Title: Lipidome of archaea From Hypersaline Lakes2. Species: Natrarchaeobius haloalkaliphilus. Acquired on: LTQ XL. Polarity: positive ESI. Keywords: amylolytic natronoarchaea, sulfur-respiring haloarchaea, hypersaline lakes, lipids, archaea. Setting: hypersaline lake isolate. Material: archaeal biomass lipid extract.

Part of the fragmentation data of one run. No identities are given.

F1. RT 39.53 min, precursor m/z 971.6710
953.690 100
939.728 43
249.065 14
954.769 5

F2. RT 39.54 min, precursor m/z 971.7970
953.736 100
939.823 41
249.125 15
951.614 7
937.722 6
803.764 5

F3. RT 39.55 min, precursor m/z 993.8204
961.743 100
825.859 100
271.064 71
991.897 52
975.815 52
881.949 46
745.956 44
962.863 24
826.832 23
976.954 18

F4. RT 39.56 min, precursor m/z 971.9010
953.803 100
939.833 43
954.734 27
249.096 19
940.928 11

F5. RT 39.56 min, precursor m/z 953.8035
249.085 100
585.576 52
599.414 40
529.466 39
231.068 20
655.593 16
603.378 15
673.598 13
357.331 9
449.410 7

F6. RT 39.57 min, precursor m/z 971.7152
953.743 100
939.760 46
249.160 17
954.796 9
803.590 4
940.897 3

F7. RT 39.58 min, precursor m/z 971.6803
953.750 100
939.814 44
951.694 14
249.050 12
937.840 6
939.042 5
803.601 4
603.432 4

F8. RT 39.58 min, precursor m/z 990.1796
959.757 100
823.838 89
271.121 63
973.833 56
743.905 50
879.979 50
713.586 46
643.641 34
289.126 17
525.473 16

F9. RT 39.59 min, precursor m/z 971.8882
953.741 100
939.766 41
954.839 23
249.033 17
940.882 11
951.669 4
230.977 3
803.769 3

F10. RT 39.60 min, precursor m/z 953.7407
249.043 100
585.511 47
529.339 37
599.489 30
655.568 24
407.385 24
603.459 20
231.073 15
673.381 10
571.452 6

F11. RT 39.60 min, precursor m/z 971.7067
953.692 100
939.637 44
249.129 15
954.802 10
951.784 6
803.617 3

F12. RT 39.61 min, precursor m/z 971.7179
953.878 100
939.818 37
249.153 18
951.702 13
952.839 7
937.813 6
803.719 4
939.208 4

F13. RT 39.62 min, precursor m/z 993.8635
961.862 100
825.862 91
975.907 79
271.040 69
991.825 62
745.812 60
881.832 53
826.758 33
962.940 28
976.922 22

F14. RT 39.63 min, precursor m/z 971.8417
953.730 100
939.725 44
954.732 21
249.070 17
940.894 9
951.802 4
803.765 4

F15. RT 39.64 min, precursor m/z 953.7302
249.119 100
585.346 53
529.315 31
599.395 30
231.039 24
655.486 22
603.470 21
673.467 12
217.149 8
435.380 7

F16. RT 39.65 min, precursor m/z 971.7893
953.833 100
939.879 35
249.051 17
951.690 14
952.637 10
937.773 6
938.979 5
803.631 5
230.987 3
603.330 3

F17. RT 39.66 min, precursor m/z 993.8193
991.832 100
961.785 96
825.755 92
270.996 71
745.946 57
975.765 56
881.959 46
527.536 16
289.095 14
959.833 10

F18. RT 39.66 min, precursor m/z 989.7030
959.762 100
823.962 83
271.029 60
743.892 54
973.815 53
879.984 52
643.554 46
957.809 32
987.843 31
971.686 30

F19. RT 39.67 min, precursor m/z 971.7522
953.751 100
939.810 41
954.793 16
249.052 15
940.903 6
951.723 5
939.191 5
803.778 4

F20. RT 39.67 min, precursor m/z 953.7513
249.161 100
529.501 51
585.490 48
599.456 42
655.591 26
603.232 22
231.113 20
407.668 17
673.383 12
449.418 9

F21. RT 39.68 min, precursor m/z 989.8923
823.874 100
743.813 71
960.035 71
879.756 66
271.046 60
973.925 51
987.800 26
643.468 26
959.383 26
957.986 24

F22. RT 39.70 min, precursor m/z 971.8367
953.715 100
939.651 47
951.777 18
249.112 18
952.951 9
937.857 7
954.676 5
231.147 3
217.226 3

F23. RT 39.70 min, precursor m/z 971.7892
953.644 100
939.701 43
954.700 20
249.045 17
940.764 9
951.709 5
231.118 3

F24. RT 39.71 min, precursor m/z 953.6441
249.172 100
585.446 63
529.319 54
599.384 38
603.443 21
655.485 20
231.108 14
673.628 10
604.354 9
357.421 8

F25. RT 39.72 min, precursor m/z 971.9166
953.679 100
939.676 41
249.049 20
954.775 12
951.711 7
940.710 5
937.682 4
803.699 3

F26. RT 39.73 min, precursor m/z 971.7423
953.663 100
939.761 47
249.105 21
951.825 21
937.797 16
954.841 7
803.735 3

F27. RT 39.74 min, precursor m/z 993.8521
991.820 100
961.915 81
825.889 75
270.992 59
745.841 49
975.930 45
881.836 42
826.871 24
962.932 23
527.500 16

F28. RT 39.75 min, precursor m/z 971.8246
953.660 100
939.696 44
249.043 18
954.800 18
940.752 9
951.749 6

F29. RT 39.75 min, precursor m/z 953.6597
249.095 100
585.451 62
599.557 41
529.422 36
655.568 29
603.473 25
231.082 18
673.495 15
586.508 11
449.471 7

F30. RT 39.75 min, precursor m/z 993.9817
825.854 100
961.858 100
991.929 90
271.094 90
975.841 62
745.907 54
962.833 53
826.881 43
881.951 42
746.892 35

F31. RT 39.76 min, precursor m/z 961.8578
959.908 100
257.055 40
745.825 27
527.577 14
593.389 12
746.776 10
663.484 10
744.880 8
594.385 6
728.964 5

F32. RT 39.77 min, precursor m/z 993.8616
993.849 100
991.847 37
961.864 34
825.858 27
271.144 23
975.856 18
745.867 17
881.772 14
826.979 8
962.945 8

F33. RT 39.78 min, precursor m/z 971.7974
953.807 100
939.748 47
953.127 25
249.023 19
954.750 12
951.818 11
231.036 5
937.756 4
940.788 4
803.513 3

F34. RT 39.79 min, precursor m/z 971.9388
953.756 100
939.706 47
954.767 32
249.002 20
940.802 15
953.136 14
951.815 11
939.031 5
803.713 5
937.776 4

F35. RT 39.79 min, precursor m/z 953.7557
249.064 100
585.452 48
603.419 32
529.393 31
599.438 31
655.536 20
231.121 17
407.459 16
586.474 13
449.416 9

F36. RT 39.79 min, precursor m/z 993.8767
825.781 100
991.807 100
961.874 100
271.003 94
745.932 61
962.812 52
881.833 49
826.831 47
975.888 46
976.855 33

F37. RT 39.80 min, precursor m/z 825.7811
823.883 100
745.926 76
746.901 34
727.984 8
527.656 7
528.766 3

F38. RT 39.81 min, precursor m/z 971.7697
953.630 100
939.628 46
249.067 18
954.725 13
951.685 6
940.811 5
937.742 5
803.849 5
231.076 3

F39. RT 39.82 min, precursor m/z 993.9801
991.830 100
825.772 61
961.879 59
271.045 56
746.018 40
881.886 33
975.920 32
962.833 16
826.845 15
959.838 13

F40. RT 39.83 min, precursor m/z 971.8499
953.692 100
939.680 44
954.713 26
249.160 18
940.838 10
951.718 9
937.794 3

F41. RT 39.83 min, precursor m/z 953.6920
249.098 100
585.402 55
529.345 46
603.438 39
599.423 31
655.425 30
337.395 20
231.105 20
673.603 15
571.505 8

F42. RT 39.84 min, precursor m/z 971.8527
953.784 100
951.707 35
939.981 30
953.009 26
939.271 25
249.067 21
937.785 18
954.738 9
603.404 3

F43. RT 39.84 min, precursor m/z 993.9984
991.954 100
961.907 79
270.983 68
825.905 61
975.914 45
962.944 43
745.835 39
826.871 39
881.840 37
976.933 28

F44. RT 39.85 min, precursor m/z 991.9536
961.714 100
825.945 99
271.018 93
745.868 85
959.972 60
881.925 58
823.869 50
743.853 41
975.900 37
825.096 30

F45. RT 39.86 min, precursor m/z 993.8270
991.776 100
961.845 57
825.838 55
271.023 49
975.847 40
746.016 37
881.955 35
713.623 20
962.708 17
959.899 12

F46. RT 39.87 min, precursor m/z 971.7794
953.770 100
939.644 56
954.833 22
249.158 22
953.125 20
951.658 11
940.825 10
937.749 5
231.125 4
803.752 4

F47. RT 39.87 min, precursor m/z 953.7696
249.049 100
585.502 67
599.441 32
603.346 32
529.361 28
655.641 17
337.396 17
231.066 15
586.447 12
673.408 10

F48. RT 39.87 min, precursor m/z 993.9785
991.841 100
961.838 77
825.897 75
271.020 68
962.851 39
745.952 38
975.834 36
826.882 36
881.986 31
713.487 23

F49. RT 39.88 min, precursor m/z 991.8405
271.044 100
825.872 69
961.894 69
823.806 64
959.923 60
745.865 56
881.914 50
975.906 43
743.769 36
973.743 32

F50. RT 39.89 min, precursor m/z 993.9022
991.814 100
825.910 39
961.860 31
271.111 27
976.003 19
745.864 18
713.573 16
881.919 15
643.578 8
959.700 8

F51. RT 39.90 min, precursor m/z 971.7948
953.798 100
939.900 53
951.751 50
952.915 25
937.741 23
249.027 18
938.889 12
954.762 12
803.732 5
940.840 4

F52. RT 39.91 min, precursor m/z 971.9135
953.791 100
939.795 45
954.734 27
249.120 20
951.727 14
940.884 12
952.901 10
937.709 6
803.731 4
938.841 3

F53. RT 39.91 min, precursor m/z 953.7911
248.971 100
585.468 56
529.359 42
603.444 29
599.471 27
655.579 21
231.101 17
586.500 12
673.465 10
449.430 10

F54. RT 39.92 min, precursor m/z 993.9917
991.815 100
271.079 67
961.845 62
825.830 61
962.786 37
745.917 36
975.877 33
881.808 27
826.881 26
713.474 21

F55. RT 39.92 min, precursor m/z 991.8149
271.048 100
823.765 86
825.819 82
959.912 76
961.910 72
745.920 58
743.832 52
879.812 47
881.932 40
976.003 36

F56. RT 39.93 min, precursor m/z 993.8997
991.769 100
961.908 49
825.849 48
271.087 41
745.866 30
975.887 28
713.491 23
881.817 19
826.851 18
959.825 13

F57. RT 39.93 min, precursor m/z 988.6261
643.595 100
957.788 72
821.857 64
741.919 55
711.538 52
271.085 38
971.756 36
877.914 32
713.662 18
641.495 16

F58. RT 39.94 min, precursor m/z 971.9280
953.708 100
939.908 35
954.767 28
249.016 19
951.733 12
940.805 11
939.289 10
937.770 6
231.097 3

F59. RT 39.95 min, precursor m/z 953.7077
249.123 100
585.365 68
529.291 31
603.396 31
599.401 26
230.940 22
407.380 21
655.482 20
586.464 14
673.492 8

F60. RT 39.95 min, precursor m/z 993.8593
991.890 100
961.834 57
825.890 57
271.140 52
975.861 31
962.841 29
745.899 28
881.935 28
826.877 23
976.852 21

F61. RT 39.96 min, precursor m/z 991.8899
823.921 100
270.971 97
961.860 71
825.770 69
959.882 65
743.890 48
745.936 47
973.833 44
879.903 36
881.873 33

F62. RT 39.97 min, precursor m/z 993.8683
991.776 100
961.894 33
271.100 29
825.856 29
713.537 20
745.974 19
976.011 19
881.977 14
959.847 12
823.886 11

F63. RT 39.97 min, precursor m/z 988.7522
643.358 100
711.589 47
821.877 43
957.882 42
741.801 35
271.124 31
971.797 29
713.611 24
877.866 17
641.488 14

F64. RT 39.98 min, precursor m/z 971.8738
953.771 100
939.786 47
954.731 25
249.113 20
951.720 15
952.923 12
940.859 10
937.760 7
938.896 5
803.750 4

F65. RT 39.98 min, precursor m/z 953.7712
249.003 100
585.472 67
529.437 50
599.412 33
655.540 28
603.411 26
231.065 16
673.522 11
586.479 9
449.418 8

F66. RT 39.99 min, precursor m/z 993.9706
991.894 100
271.091 50
825.943 45
961.826 43
975.859 28
713.516 26
881.989 24
745.974 23
826.844 23
962.866 23

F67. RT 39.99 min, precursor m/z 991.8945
825.897 100
271.116 94
959.721 91
823.876 88
961.919 73
882.028 41
743.949 37
880.008 36
973.836 34
975.888 33

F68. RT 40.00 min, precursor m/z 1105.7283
441.332 100
855.490 93
573.395 83
1017.689 82
339.327 77
309.222 69
661.677 67
485.333 61
617.599 57
1061.989 56

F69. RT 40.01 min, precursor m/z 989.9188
643.460 100
987.778 48
711.506 48
271.141 45
959.914 44
823.779 41
743.938 28
957.888 27
713.609 26
821.831 25

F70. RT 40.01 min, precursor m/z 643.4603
363.093 100
271.049 65
457.508 59
625.479 40
209.049 36
611.443 32
531.521 11
289.108 10
364.187 10
641.509 10

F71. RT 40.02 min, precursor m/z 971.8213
953.763 100
939.624 48
249.119 20
954.729 19
951.702 17
952.865 13
940.882 10
937.755 8
803.785 3

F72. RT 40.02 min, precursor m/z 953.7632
249.092 100
585.603 47
603.418 32
529.473 29
599.547 24
655.602 17
231.099 15
586.474 9
673.533 9
449.507 8

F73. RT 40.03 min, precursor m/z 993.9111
991.774 100
961.959 48
270.987 48
825.770 40
745.915 29
713.533 28
962.807 26
881.828 26
975.888 26
826.813 24

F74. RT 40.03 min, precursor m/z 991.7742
823.831 100
959.783 73
271.084 71
961.864 66
881.912 59
825.862 51
743.863 50
973.739 31
745.821 29
824.920 25

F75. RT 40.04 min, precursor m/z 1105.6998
353.344 100
397.375 89
1061.858 80
309.299 65
617.450 64
855.333 62
929.705 53
383.405 52
855.961 50
441.306 45

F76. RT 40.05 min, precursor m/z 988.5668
643.564 100
711.492 59
957.869 43
821.770 39
713.660 34
741.842 33
271.168 28
971.889 20
877.817 18
641.444 17

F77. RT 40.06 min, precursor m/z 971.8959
953.737 100
939.653 50
954.721 30
249.089 23
951.704 20
952.970 17
940.789 13
937.741 9
231.082 4

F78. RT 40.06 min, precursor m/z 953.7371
249.105 100
585.486 82
529.433 55
603.263 38
599.344 34
231.082 24
655.513 22
407.463 20
586.515 14
673.461 13

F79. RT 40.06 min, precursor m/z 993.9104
993.913 100
991.832 71
271.039 34
961.838 31
825.856 28
713.452 21
975.822 20
745.960 19
881.888 17
962.850 16

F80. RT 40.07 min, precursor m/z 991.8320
991.844 100
271.138 35
959.796 30
823.852 26
961.855 21
826.017 21
973.892 19
743.916 19
882.073 18
745.864 15

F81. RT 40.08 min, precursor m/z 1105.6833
353.369 100
1017.689 73
1061.961 68
441.395 54
855.599 54
529.390 53
265.186 52
339.416 51
383.467 43
309.293 40

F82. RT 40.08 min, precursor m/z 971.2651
953.716 100
939.738 47
951.898 22
249.105 18
953.014 18
937.862 9
938.988 8
950.942 6

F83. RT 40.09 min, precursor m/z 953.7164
248.982 100
585.413 74
603.405 51
529.387 46
655.607 28
599.557 27
231.145 19
673.442 16
449.467 11
604.517 11

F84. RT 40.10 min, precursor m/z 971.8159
953.803 100
939.827 44
954.852 23
249.155 21
951.673 19
952.890 13
937.755 10
940.860 9
938.902 6
803.733 5

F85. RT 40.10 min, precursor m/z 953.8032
249.078 100
585.410 59
529.420 36
603.482 27
599.440 22
655.583 19
230.972 17
337.407 12
586.338 12
604.408 9

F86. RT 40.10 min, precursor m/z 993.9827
991.872 100
961.882 44
825.882 44
271.096 40
713.489 32
745.876 24
975.978 24
962.831 24
881.873 17
826.895 17

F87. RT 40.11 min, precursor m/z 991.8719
959.778 100
271.045 96
961.823 86
823.868 78
825.946 68
743.845 53
974.013 46
881.930 45
745.969 43
975.931 38

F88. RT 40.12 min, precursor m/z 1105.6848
855.546 100
397.365 80
705.503 55
1061.782 53
617.489 53
309.328 52
353.273 46
1017.690 45
441.158 43
265.253 39

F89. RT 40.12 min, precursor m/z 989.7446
643.531 100
711.400 57
987.826 57
271.093 28
713.615 25
821.693 23
641.397 22
957.901 20
644.536 19
363.085 19

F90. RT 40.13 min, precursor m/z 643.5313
363.069 100
271.136 31
457.457 22
625.475 16
531.430 11
611.361 11
209.166 9
641.305 5
458.555 4
289.118 4

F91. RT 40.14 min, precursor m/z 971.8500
953.778 100
939.820 46
954.836 28
249.035 23
951.661 21
952.897 14
940.814 13
937.696 10
938.746 7
231.120 4

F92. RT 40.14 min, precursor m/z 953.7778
249.024 100
585.471 63
529.426 34
603.407 24
599.506 24
231.138 19
655.621 19
586.455 9
673.465 8
604.407 6

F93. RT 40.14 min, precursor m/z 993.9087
991.785 100
271.085 44
961.888 42
825.846 38
713.504 32
745.960 26
975.934 23
881.784 21
826.827 20
962.845 18

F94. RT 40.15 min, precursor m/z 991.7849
823.832 100
959.802 77
879.786 59
961.960 57
271.104 54
743.907 49
745.809 40
825.878 34
881.967 34
973.909 32

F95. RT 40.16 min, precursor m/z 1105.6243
855.548 100
1017.804 86
485.402 81
383.347 79
339.378 74
573.346 62
397.256 62
275.205 60
353.370 59
441.352 58

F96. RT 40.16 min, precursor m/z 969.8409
951.822 100
937.850 51
949.772 50
950.893 39
249.190 34
935.811 26
936.900 17
603.494 15
952.828 11
938.741 6

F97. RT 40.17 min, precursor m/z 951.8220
585.404 100
249.014 68
603.370 56
231.025 19
586.490 15
435.379 10
604.472 10
529.254 8
449.381 8
655.591 7

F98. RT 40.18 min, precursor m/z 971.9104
953.796 100
939.666 46
954.760 24
951.767 21
249.130 19
940.913 13
952.885 12
937.670 8
231.035 3

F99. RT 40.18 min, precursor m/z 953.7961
249.043 100
585.406 60
603.379 36
529.359 33
599.344 21
655.514 18
231.066 15
337.416 14
586.498 12
673.508 12

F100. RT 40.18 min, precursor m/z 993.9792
991.833 100
961.894 43
271.031 42
825.732 38
713.524 36
745.931 20
975.895 20
962.893 20
881.837 19
826.851 19
